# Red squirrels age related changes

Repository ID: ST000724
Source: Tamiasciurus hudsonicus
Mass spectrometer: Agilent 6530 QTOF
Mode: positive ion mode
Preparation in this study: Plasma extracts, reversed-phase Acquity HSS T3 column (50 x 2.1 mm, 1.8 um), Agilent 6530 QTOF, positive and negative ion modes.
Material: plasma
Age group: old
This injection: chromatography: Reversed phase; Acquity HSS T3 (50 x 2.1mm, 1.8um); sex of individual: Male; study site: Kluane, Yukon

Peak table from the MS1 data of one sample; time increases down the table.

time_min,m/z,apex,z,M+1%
26.38,917.739,3.0e3,-,-
26.38,159.000,2.9e3,-,-
26.38,914.788,2.8e3,-,-
26.38,139.982,2.8e3,-,-
26.40,897.714,7.7e3,-,-
26.41,930.773,5.8e3,-,-
26.41,898.734,5.2e3,-,-
26.41,147.954,3.0e3,-,-
26.42,629.514,8.1e3,1,47
26.43,877.729,7.2e3,-,-
26.43,909.548,4.0e3,-,-
26.47,605.315,7.6e3,1,50
26.47,406.797,6.0e3,2,61
26.47,868.599,3.0e3,1,86
26.47,916.564,2.7e3,-,-
26.48,442.810,3.1e3,-,-
26.49,882.592,8.3e3,1,65
26.49,846.638,5.5e3,1,69
26.49,825.650,5.5e3,1,41
26.49,806.616,3.3e3,1,57
26.49,422.299,2.9e3,2,51
26.50,413.311,1.5e4,2,54
26.50,385.772,5.8e3,1,16
26.50,867.613,4.0e3,1,76
26.50,799.639,3.0e3,-,-
26.50,864.617,2.8e3,-,-
26.53,591.498,9.2e3,1,41
26.53,782.599,6.1e3,1,53
26.53,386.273,3.3e3,2,28
26.53,804.593,4.2e3,-,-
26.54,910.570,3.1e3,-,-
26.55,629.514,8.2e3,1,40
26.55,930.765,4.0e3,1,62
26.57,667.529,1.0e4,1,44
26.57,995.656,3.5e3,1,80
26.57,854.712,3.0e3,-,-
26.57,642.549,2.9e3,-,-
26.58,995.681,4.1e3,-,-
26.58,780.578,3.1e3,1,56
26.59,812.617,1.8e4,-,-
26.63,908.606,1.4e4,1,77
26.63,435.305,7.9e3,2,59
26.63,832.646,5.7e3,2,90
26.63,436.305,4.8e3,2,54
26.63,954.610,2.9e3,1,85
26.63,434.306,2.7e3,2,63
26.64,887.599,3.0e3,-,-
26.65,870.625,2.8e3,-,-
26.67,935.595,3.0e3,1,73
26.68,605.477,2.9e3,1,41
26.69,888.639,3.8e3,-,-
26.70,850.636,4.1e3,-,-
26.71,853.722,6.4e3,1,53
26.72,851.704,5.7e3,-,-
26.72,866.666,3.8e3,1,63
26.73,669.573,1.6e4,1,43
26.73,662.606,1.4e4,1,49
26.73,668.592,1.4e4,-,-
26.73,828.652,7.0e3,1,55
26.73,820.664,6.8e3,1,54
26.74,894.726,7.9e3,-,-
26.74,646.613,2.9e3,1,56
26.74,925.773,2.8e3,-,-
26.76,891.741,9.3e3,-,-
26.77,640.607,1.1e4,-,-
26.77,641.599,5.6e3,-,-
26.77,897.745,5.3e3,-,-
26.77,317.242,4.6e3,2,44
26.77,924.795,3.8e3,-,-
26.77,305.018,3.1e3,-,-
26.78,313.274,3.3e3,-,-
26.78,633.489,2.8e3,-,-
26.78,893.726,1.3e4,-,-
26.78,898.760,4.5e3,-,-
26.78,626.573,3.5e3,-,-
26.78,675.477,2.7e3,-,-
26.78,690.456,2.7e3,-,-
26.79,612.558,1.4e4,1,43
26.79,970.787,5.5e3,-,-
26.79,627.553,2.9e3,-,-
26.80,909.552,3.8e3,1,64
26.81,676.544,4.1e3,-,-
26.81,683.535,3.2e3,-,-
26.82,839.646,5.0e3,1,71
26.82,921.745,4.6e3,-,-
26.82,971.788,3.6e3,1,44
26.82,774.621,3.3e3,-,-
26.83,795.644,2.8e3,-,-
26.84,838.633,8.9e3,-,-
26.84,824.658,6.8e3,1,59
26.84,655.528,6.8e3,1,46
26.84,305.020,2.9e3,-,-
26.84,608.599,2.8e3,1,48
26.85,630.581,7.5e3,1,44
26.85,782.599,4.9e3,1,55
26.85,846.658,2.8e3,1,74
26.86,896.765,5.0e3,-,-
26.86,567.352,2.7e3,-,-
26.88,783.600,3.0e3,-,-
26.88,695.576,1.2e4,-,-
